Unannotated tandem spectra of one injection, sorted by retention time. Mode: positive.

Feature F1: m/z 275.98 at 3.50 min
LARGE (above 25% of base peak) | 71.11 81.83 87.63 100.20 132.93 134.94 143.13 165.86 174.94 176.91 180.96 186.93 195.91 208.88 212.94 216.94 230.41 232.09 232.92 234.95 242.91 252.96

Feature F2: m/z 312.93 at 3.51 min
LARGE (above 25% of base peak) | 140.92 198.28 200.22 219.89 233.45 234.90 243.90 250.88 263.91 265.37 276.91 294.91 295.92 310.87 312.93
MEDIUM (5-25%) | 53.31 134.94 211.05 243.41 258.89 265.91 278.91

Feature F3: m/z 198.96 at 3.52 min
LARGE (above 25% of base peak) | 70.32 77.05 89.53 120.95 130.19 131.97 134.94 138.95 140.96 156.97 158.97 167.96 174.75 174.98 175.98 176.98 180.94
MEDIUM (5-25%) | 87.10 104.08 122.95 140.69 192.98

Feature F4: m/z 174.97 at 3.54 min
LARGE (above 25% of base peak) | 48.71 120.95 122.95 134.98 135.96 138.95 142.99 156.96 157.96 174.97
MEDIUM (5-25%) | 93.07 106.97 115.93 117.58 117.95 125.98 133.98 137.94 137.98 138.83 138.99 152.95

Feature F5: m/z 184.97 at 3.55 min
LARGE (above 25% of base peak) | 97.96 106.96 107.46 115.97 120.94 123.64 133.98 136.95 142.98 154.95 164.96
MEDIUM (5-25%) | 88.95 116.93 116.96 118.94 124.98 132.95 137.44 138.96 143.98 152.91 170.97

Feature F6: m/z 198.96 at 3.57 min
LARGE (above 25% of base peak) | 120.95 122.79 138.95 140.96 140.98 156.96 168.96 169.97 174.97 176.98
MEDIUM (5-25%) | 63.49 83.83 88.00 122.97 132.90 135.94 150.96 157.97 158.96 159.97 161.99 175.97

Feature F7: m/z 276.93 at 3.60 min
LARGE (above 25% of base peak) | 71.25 94.79 158.93 170.96 180.91 198.93 208.92 209.96 216.94 230.93 234.95 235.93 235.96 260.91
MEDIUM (5-25%) | 135.94 140.91 149.09 178.92 194.91 200.94 217.94 236.95

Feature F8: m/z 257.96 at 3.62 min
LARGE (above 25% of base peak) | 45.31 114.91 142.02 154.16 178.91 183.74 195.90 198.92 199.93 200.94 202.92 206.41 208.94 216.94 218.93 232.18 234.94 252.94
MEDIUM (5-25%) | 98.05 167.90 236.95 253.07

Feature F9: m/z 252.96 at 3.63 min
LARGE (above 25% of base peak) | 198.93 216.94 234.95
MEDIUM (5-25%) | 85.24 104.96 135.00 162.44 163.40 176.91 190.35 192.32 194.90 200.95 201.50 217.93 217.95 218.97 229.01 229.92 234.86 248.94 252.95

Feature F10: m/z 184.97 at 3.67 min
LARGE (above 25% of base peak) | 106.96 107.46 115.97 124.97 133.98 134.98
MEDIUM (5-25%) | 69.95 85.50 97.97 100.93 101.96 116.98 120.95 131.98 134.48 134.94 138.95 138.97 138.98 143.99 163.96 165.99

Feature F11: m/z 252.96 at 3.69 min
LARGE (above 25% of base peak) | 45.81 74.90 102.63 134.94 150.22 151.86 156.98 176.97 184.09 185.93 198.93 199.12 208.92 210.14 214.88 216.94 218.94 234.95 235.01 235.96 236.94
MEDIUM (5-25%) | 158.92

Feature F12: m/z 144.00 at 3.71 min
LARGE (above 25% of base peak) | 55.85 88.95 98.62 109.14 116.01 116.96

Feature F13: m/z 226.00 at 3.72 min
LARGE (above 25% of base peak) | 48.82 58.20 74.93 77.44 104.96 116.93 120.41 120.95 122.95 128.94 138.96 138.98 156.97 158.94 158.97 166.96 173.93 182.01 186.97 193.96 203.94 216.95

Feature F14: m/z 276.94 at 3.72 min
LARGE (above 25% of base peak) | 52.86 68.13 81.18 115.01 135.61 152.95 158.92 177.91 179.90 191.99 198.93 199.93 203.92 212.91 216.94 217.93 224.94 225.97 230.94 234.95 234.99 238.93

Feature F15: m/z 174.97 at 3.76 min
LARGE (above 25% of base peak) | 53.67 59.08 72.24 96.18 97.02 104.95 120.94 120.96 122.95 124.97 125.98 131.91 133.98 134.98 137.48 138.96 140.96 142.95 155.49 156.96 158.99 174.98

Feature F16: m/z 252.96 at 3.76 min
LARGE (above 25% of base peak) | 180.92 198.93 204.93 216.94 234.95 252.96
MEDIUM (5-25%) | 68.29 95.78 130.93 136.95 153.20 155.98 163.26 168.95 169.94 184.39 200.93 200.96 208.92 218.93 235.95 236.95

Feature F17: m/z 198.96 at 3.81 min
LARGE (above 25% of base peak) | 51.27 90.48 90.79 100.35 120.95 122.95 134.94 138.95 139.96 140.96 156.96 157.96 158.98 174.98
MEDIUM (5-25%) | 64.19 73.08 78.77 99.27 150.95 175.00 175.97 192.98

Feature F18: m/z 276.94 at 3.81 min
LARGE (above 25% of base peak) | 58.36 150.92 167.92 183.90 195.92 198.93 199.93 232.96 234.95
MEDIUM (5-25%) | 60.91 116.93 134.94 137.21 169.91 180.82 181.94 201.93 216.94 218.95 235.96 251.92 252.97

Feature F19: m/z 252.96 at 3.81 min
LARGE (above 25% of base peak) | 198.93 208.92 216.94 218.93 234.95
MEDIUM (5-25%) | 52.78 60.48 85.24 113.93 115.70 149.01 152.95 156.98 166.47 171.00 174.99 180.92 189.42 200.93 212.93 248.94 252.95

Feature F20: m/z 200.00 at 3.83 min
LARGE (above 25% of base peak) | 120.95 122.95 134.94 138.96 140.96 156.96 158.97 174.98 176.98
MEDIUM (5-25%) | 57.55 62.71 67.40 80.83 120.92 136.96 137.50 141.45 148.94 149.98 168.92 172.97 175.97

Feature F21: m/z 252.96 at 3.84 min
LARGE (above 25% of base peak) | 65.21 180.92 198.93 216.94 234.95 239.93 252.95
MEDIUM (5-25%) | 54.27 104.86 106.31 138.97 170.92 185.90 186.41 191.94 196.91 208.93 212.91 213.92 229.91 232.86 235.96

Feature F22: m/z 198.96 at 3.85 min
LARGE (above 25% of base peak) | 122.95 138.94 138.97 140.95 156.97 157.96 158.97 174.97 175.01 176.97
MEDIUM (5-25%) | 46.02 105.91 111.25 116.19 120.98 121.94 128.83 132.04 134.94 139.96 147.93 150.97

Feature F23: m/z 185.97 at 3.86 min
LARGE (above 25% of base peak) | 104.07 104.95 115.97 120.94 122.95 124.98 133.98 152.51 156.98
MEDIUM (5-25%) | 50.93 78.59 88.95 89.84 97.96 116.93 130.09 134.98 136.96 138.97 143.49 158.96 174.99

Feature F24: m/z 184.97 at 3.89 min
LARGE (above 25% of base peak) | 49.88 94.57 97.96 98.75 100.70 106.97 107.47 115.97 116.47 120.95 122.94 124.97 133.98 134.98 142.98 145.49 152.96 161.96 164.51 176.98
MEDIUM (5-25%) | 134.94 163.95

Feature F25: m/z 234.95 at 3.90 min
LARGE (above 25% of base peak) | 180.92 208.93 216.94 218.93 234.95
MEDIUM (5-25%) | 109.46 131.03 158.97 161.96 166.95 168.92 176.90 180.90 183.92 184.94 191.95 198.93 200.85 200.92 204.93 213.94 214.95

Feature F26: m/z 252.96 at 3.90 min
LARGE (above 25% of base peak) | 198.93 216.93 216.94 234.95
MEDIUM (5-25%) | 53.67 79.23 117.33 120.96 124.08 148.91 149.79 182.92 183.91 200.92 205.52 208.94 210.92 217.93 220.91 223.92 236.00 236.95

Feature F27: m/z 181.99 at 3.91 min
LARGE (above 25% of base peak) | 133.98 170.96 172.96
MEDIUM (5-25%) | 50.53 53.79 67.10 95.82 97.96 97.97 100.94 106.96 115.97 116.93 118.94 120.94 124.98 134.95 141.96 142.99 143.14 157.03 159.93

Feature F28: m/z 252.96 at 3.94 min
LARGE (above 25% of base peak) | 198.93 216.94 234.95 236.95 252.95
MEDIUM (5-25%) | 126.21 128.38 140.09 167.92 176.94 181.09 192.98 204.42 208.92 209.93 211.95 215.91 217.94 230.92 234.99 235.95 239.92

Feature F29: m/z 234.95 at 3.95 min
LARGE (above 25% of base peak) | 60.73 121.96 132.90 133.90 138.97 141.01 160.92 174.99 175.01 180.92 180.94 198.92 199.93 208.92 212.86 216.94 218.94 234.93 234.96
MEDIUM (5-25%) | 181.92 200.93 210.92

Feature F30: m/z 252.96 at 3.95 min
LARGE (above 25% of base peak) | 165.91 180.92 198.93 198.95 200.95 212.94 216.94 217.94 230.93 232.93 234.95
MEDIUM (5-25%) | 54.11 66.10 73.37 80.74 133.76 157.47 194.02 205.46 212.00 228.92 233.92

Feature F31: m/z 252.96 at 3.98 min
LARGE (above 25% of base peak) | 60.83 96.67 137.96 178.90 180.92 198.88 198.93 216.94 218.95 231.43 234.95 235.94 236.94 252.97
MEDIUM (5-25%) | 105.07 123.15 138.96 167.90 199.94 214.92 222.92 252.94

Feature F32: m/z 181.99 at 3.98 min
LARGE (above 25% of base peak) | 50.67 55.44 90.91 95.98 97.96 97.99 101.95 104.81 104.96 115.97 115.98 120.94 123.99 124.97 133.98 134.95 134.96 142.98 161.01 163.96
MEDIUM (5-25%) | 152.95

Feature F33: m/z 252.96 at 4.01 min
LARGE (above 25% of base peak) | 198.92 208.92 216.94 234.95
MEDIUM (5-25%) | 52.72 55.10 116.93 122.97 134.04 152.95 156.24 156.99 176.99 180.91 183.92 196.91 200.91 210.40 213.76 214.96 232.94 233.38

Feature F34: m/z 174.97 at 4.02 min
LARGE (above 25% of base peak) | 85.27 88.78 116.47 134.00 134.98 139.95 141.57 142.99 156.96 174.98
MEDIUM (5-25%) | 113.57 116.93 116.96 118.67 122.95 140.95 156.91 156.98 157.96 158.98 171.97 175.00

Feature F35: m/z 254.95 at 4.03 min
LARGE (above 25% of base peak) | 198.92 216.93 234.95
MEDIUM (5-25%) | 63.08 98.00 103.84 125.01 151.91 165.48 165.89 173.91 174.98 179.89 190.92 193.92 199.93 200.98 206.82 230.92 235.95 239.42 252.96

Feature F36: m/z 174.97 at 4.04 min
LARGE (above 25% of base peak) | 46.44 62.54 68.68 88.95 94.72 112.23 113.60 116.93 118.04 120.95 133.98 138.95 142.98 155.46 156.97 157.97 164.46 174.97
MEDIUM (5-25%) | 51.48 134.94 159.09 162.98

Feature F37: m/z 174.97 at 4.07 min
LARGE (above 25% of base peak) | 76.09 97.96 105.93 109.25 115.97 120.94 122.95 124.97 125.99 133.98 134.94 134.98 136.94 138.95 142.96 142.98 156.96 157.96 158.97 163.96 173.46 174.97

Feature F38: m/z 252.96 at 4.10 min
LARGE (above 25% of base peak) | 131.15 180.92 182.91 198.92 216.94 231.43 234.95 234.98 235.94
MEDIUM (5-25%) | 65.93 133.91 147.66 160.91 192.94 194.39 196.44 214.07 217.95 236.97 242.42 252.95 252.97

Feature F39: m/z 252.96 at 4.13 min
LARGE (above 25% of base peak) | 130.08 174.15 180.92 182.91 195.41 198.93 200.92 216.94 234.95 236.94 252.95
MEDIUM (5-25%) | 62.61 138.97 150.82 173.92 180.46 180.94 183.91 199.93 212.05 216.46 252.98

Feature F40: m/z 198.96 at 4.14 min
LARGE (above 25% of base peak) | 53.05 120.95 122.95 134.26 138.95 139.95 140.96 153.97 156.96 158.97 174.98 176.98 182.98
MEDIUM (5-25%) | 70.82 79.70 113.04 126.25 132.94 144.96 151.47 154.01 177.91

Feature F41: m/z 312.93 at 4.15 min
LARGE (above 25% of base peak) | 70.08 77.90 82.44 160.96 207.90 210.88 213.88 221.93 250.88 257.25 258.90 260.94 262.53 272.90 276.90 276.93 278.88 288.89 290.90 294.92 295.91 309.90

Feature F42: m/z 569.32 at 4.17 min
LARGE (above 25% of base peak) | 569.32
MEDIUM (5-25%) | 232.05 274.92 294.88 310.14 353.79 370.85 392.94 403.79 415.71 421.78 421.81 426.83 429.33 449.23 464.30 472.81 482.11 526.81 544.27 552.30 569.26

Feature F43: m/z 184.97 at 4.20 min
LARGE (above 25% of base peak) | 52.45 57.34 73.41 88.95 97.95 98.45 106.96 115.97 119.96 120.95 125.47 125.97 133.98 134.48 134.94 134.98 142.98 143.97 163.96 164.47 174.98 176.90

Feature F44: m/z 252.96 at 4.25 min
LARGE (above 25% of base peak) | 65.80 72.83 111.63 134.96 156.96 177.90 180.92 198.93 199.93 200.92 208.93 216.94 218.94 221.93 227.42 233.43 234.95 235.95 236.96 237.94 249.44 252.98

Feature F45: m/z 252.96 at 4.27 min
LARGE (above 25% of base peak) | 87.83 105.63 123.59 156.97 189.39 198.93 216.94 221.93 234.95 252.96
MEDIUM (5-25%) | 74.96 99.51 144.61 182.17 194.90 200.92 200.96 208.92 216.89 235.94 236.96 252.89

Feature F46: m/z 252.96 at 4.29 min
LARGE (above 25% of base peak) | 198.93 216.94 234.95 252.95
MEDIUM (5-25%) | 58.63 90.10 90.70 138.78 146.07 151.99 168.93 180.91 181.90 182.93 194.91 206.98 208.44 208.93 215.95 219.42 236.95 248.94

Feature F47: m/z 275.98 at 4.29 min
LARGE (above 25% of base peak) | 110.13 198.93 216.94 234.95
MEDIUM (5-25%) | 55.11 76.47 89.17 134.95 147.84 161.13 173.87 177.91 181.92 184.94 193.91 200.93 201.92 209.92 211.63 216.89 253.96 263.05

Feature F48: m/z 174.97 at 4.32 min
LARGE (above 25% of base peak) | 51.23 82.21 100.93 106.96 116.93 116.98 120.95 122.96 124.29 133.98 134.11 134.94 135.97 138.95 138.98 148.03 154.96 156.96 158.93 172.96 174.97 175.00

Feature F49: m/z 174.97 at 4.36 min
LARGE (above 25% of base peak) | 116.93 124.98 138.95 156.96 174.97
MEDIUM (5-25%) | 93.84 97.96 98.14 101.95 115.97 117.51 118.97 120.94 121.95 132.94 133.98 134.94 139.95 152.96 162.97 163.01 172.97

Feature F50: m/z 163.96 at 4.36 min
LARGE (above 25% of base peak) | 86.09 88.95 97.96 101.96 115.97 116.93 118.94 122.02 124.98 133.98 134.95 138.11 142.98 145.96 146.96 163.96
MEDIUM (5-25%) | 152.95
SMALL (below 5%) | 132.28

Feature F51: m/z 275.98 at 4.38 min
LARGE (above 25% of base peak) | 129.33 198.93 212.94 216.94 218.95 234.95 235.95 259.96 270.92
MEDIUM (5-25%) | 119.02 127.41 134.94 135.94 166.39 175.16 180.96 194.90 218.86 218.89 220.88 233.96 243.41

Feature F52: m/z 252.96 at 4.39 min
LARGE (above 25% of base peak) | 172.97 185.91 194.91 198.92 199.92 214.96 216.93 218.94 234.95 235.93 252.96
MEDIUM (5-25%) | 65.50 85.66 97.96 122.02 126.81 132.91 178.93 212.94 223.93 233.01 236.94

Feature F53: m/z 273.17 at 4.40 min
LARGE (above 25% of base peak) | 93.07 108.66 111.54 130.42 155.01 168.93 180.92 181.92 187.95 198.93 207.51 210.92 212.91 216.95 219.47 234.86 234.95 236.91 238.17 252.98 254.41
MEDIUM (5-25%) | 209.97

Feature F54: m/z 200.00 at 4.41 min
LARGE (above 25% of base peak) | 45.56 54.90 75.15 80.52 95.43 104.20 117.93 120.95 120.97 122.94 123.95 124.37 127.94 138.95 141.69 156.96 158.97 168.98 174.97 175.97 176.98 186.94

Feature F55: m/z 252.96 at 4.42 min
LARGE (above 25% of base peak) | 56.48 61.18 71.59 128.42 160.20 160.91 169.99 180.90 182.42 198.93 199.93 199.99 203.94 216.94 218.94 227.12 230.93 234.95 235.20 235.95 252.95 252.97

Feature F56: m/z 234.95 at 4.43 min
LARGE (above 25% of base peak) | 96.93 112.92 133.98 134.93 135.94 149.10 156.97 158.93 160.98 168.93 178.92 180.92 185.45 186.93 192.93 198.93 200.92 200.95 208.93 217.94 232.46 234.95

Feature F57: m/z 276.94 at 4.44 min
LARGE (above 25% of base peak) | 86.25 92.96 122.96 134.94 152.96 159.82 163.42 170.99 180.92 195.92 198.93 209.92 215.90 216.94 217.12 218.93 230.92 232.94 234.95 235.95 236.95 241.95

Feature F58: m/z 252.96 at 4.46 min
LARGE (above 25% of base peak) | 141.59 146.05 155.04 168.01 175.11 185.91 198.93 199.93 200.93 203.92 214.43 215.42 216.94 218.94 234.95 235.96 252.96
MEDIUM (5-25%) | 131.58 164.57 165.73 188.04 208.92

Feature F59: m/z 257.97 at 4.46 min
LARGE (above 25% of base peak) | 102.32 131.03 151.93 156.03 177.40 178.91 180.11 190.94 193.91 198.93 207.95 208.96 209.61 213.92 216.93 216.95 218.93 234.95 235.94 236.95 240.94 242.04

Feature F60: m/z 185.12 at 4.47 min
LARGE (above 25% of base peak) | 88.95 97.96 101.95 103.95 106.96 111.84 112.46 115.97 116.93 124.97 127.26 133.98 134.94 134.98 145.94 154.96 163.96 185.05
MEDIUM (5-25%) | 120.93 125.52 146.97 174.99

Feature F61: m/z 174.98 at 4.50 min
LARGE (above 25% of base peak) | 55.45 59.82 92.65 105.09 106.26 116.95 138.95 156.96 157.96 158.96 174.98
MEDIUM (5-25%) | 71.31 99.05 112.04 120.95 134.95 140.86 140.96 148.94 152.95 168.96 170.96

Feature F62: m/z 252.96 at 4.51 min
LARGE (above 25% of base peak) | 64.33 120.21 216.94 234.95
MEDIUM (5-25%) | 65.25 89.51 102.46 102.94 138.97 158.93 161.08 165.02 165.90 167.91 197.12 198.93 200.92 208.94 218.95 230.90 248.94 252.94

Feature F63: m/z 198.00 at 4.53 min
LARGE (above 25% of base peak) | 95.34 122.95 138.96 140.95 148.32 156.96 158.97 174.97 176.98
MEDIUM (5-25%) | 45.01 53.93 67.22 110.01 124.24 134.44 134.94 140.91 158.99 167.69 192.98 193.97 194.99

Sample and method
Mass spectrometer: maXis
Run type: blank
Project: ICBG Stuffs Upload
